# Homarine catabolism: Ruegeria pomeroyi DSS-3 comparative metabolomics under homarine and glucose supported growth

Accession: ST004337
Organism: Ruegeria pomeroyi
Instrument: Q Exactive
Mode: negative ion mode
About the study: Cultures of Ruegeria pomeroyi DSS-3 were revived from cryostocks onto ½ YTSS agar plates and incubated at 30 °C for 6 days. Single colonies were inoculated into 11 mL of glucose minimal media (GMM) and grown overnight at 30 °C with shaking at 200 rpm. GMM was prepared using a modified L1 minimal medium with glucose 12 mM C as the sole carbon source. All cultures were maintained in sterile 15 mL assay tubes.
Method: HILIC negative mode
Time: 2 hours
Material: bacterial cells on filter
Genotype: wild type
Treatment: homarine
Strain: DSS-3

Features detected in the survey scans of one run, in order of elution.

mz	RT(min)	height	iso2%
168.0494	0.31	8.0e4	-
98.0348	0.31	5.2e4	-
67.0289	0.31	4.8e4	-
61.0267	0.31	3.7e4	-
107.0370	0.31	3.6e4	-
198.0780	0.34	4.4e4	-
76.0028	0.34	4.0e4	-
271.2278	0.36	3.8e4	-
157.0111	0.38	4.1e4	-
265.1574	0.38	3.4e4	-
96.9763	0.39	9.1e4	-
339.1999	0.39	5.2e4	-
138.0299	0.39	3.7e4	-
61.0158	0.41	7.8e4	-
188.9388	0.46	4.1e4	-
143.0705	0.49	4.1e4	-
117.0910	0.50	8.0e4	-
227.0096	0.50	3.7e4	-
474.2860	0.52	4.1e4	-
61.0045	0.52	4.0e4	-
135.9700	0.52	3.5e4	-
82.0480	0.55	7.7e4	-
140.0456	0.55	3.4e4	-
297.1529	0.60	3.1e4	-
172.0621	0.63	4.8e4	-
198.0780	0.63	4.8e4	-
162.0777	0.63	4.1e4	-
165.0773	0.63	3.8e4	-
144.9745	0.63	3.4e4	-
187.0617	0.63	3.2e4	-
157.0113	0.68	4.4e4	-
214.0812	0.70	1.2e5	-
96.9763	0.70	1.1e5	-
138.9095	0.71	3.4e4	-
226.9970	0.71	3.1e4	-
61.0262	0.73	5.1e4	-
226.9932	0.73	3.9e4	-
78.9177	0.73	3.6e4	-
239.1399	0.75	1.0e5	-
170.9961	0.75	3.1e4	-
228.9318	0.78	3.2e4	-
206.0465	0.80	4.7e4	-
165.0402	0.80	3.2e4	-
116.0342	0.81	4.0e4	-
101.0345	0.83	3.2e4	-
126.0299	0.84	3.3e4	-
117.9276	0.86	1.4e5	-
76.9868	0.86	8.0e4	-
66.0085	0.86	7.7e4	-
76.0109	0.86	5.6e4	-
165.0773	0.86	3.3e4	-
164.0458	0.88	4.5e4	-
241.2171	0.88	3.6e4	-
206.1626	0.88	3.4e4	-
173.0459	0.88	3.2e4	-
171.1019	0.89	4.3e4	-
89.0133	0.91	3.3e4	-
61.0168	0.92	5.8e4	-
61.0045	0.92	4.9e4	-
115.0138	0.94	3.3e4	-
119.0604	0.96	4.2e4	-
152.0457	0.96	3.6e4	-
187.0618	0.96	3.5e4	-
112.0505	0.98	3.7e4	-
110.0236	0.98	3.4e4	-
265.1573	0.98	3.4e4	-
150.0300	0.99	5.2e4	-
146.0350	0.99	4.7e4	-
110.0429	0.99	3.7e4	-
116.0243	1.01	5.2e4	-
148.1123	1.01	3.1e4	-
100.9449	1.04	1.5e5	-
108.0191	1.04	7.4e4	-
165.0774	1.04	4.6e4	-
226.9774	1.04	3.9e4	-
138.0299	1.04	3.4e4	-
164.0821	1.04	3.1e4	-
99.0440	1.07	3.7e4	-
61.0015	1.09	1.6e5	-
117.9275	1.09	1.1e5	-
122.9665	1.10	5.5e4	-
88.0027	1.12	9.3e4	-
162.9593	1.12	3.4e4	-
226.9678	1.17	4.4e4	-
130.0400	1.20	2.8e5	-
105.0446	1.20	2.4e5	-
131.0353	1.20	1.8e5	-
159.0667	1.20	1.4e5	-
144.0558	1.20	1.2e5	-
198.0780	1.20	8.7e4	-
90.0086	1.20	8.5e4	-
172.0621	1.20	6.7e4	-
61.0259	1.20	5.3e4	-
89.0133	1.20	4.4e4	-
188.0923	1.20	4.0e4	-
164.0457	1.20	3.5e4	-
84.0272	1.20	3.3e4	-
133.0396	1.20	3.3e4	-
429.0725	1.21	9.3e4	-
265.1573	1.21	3.4e4	-
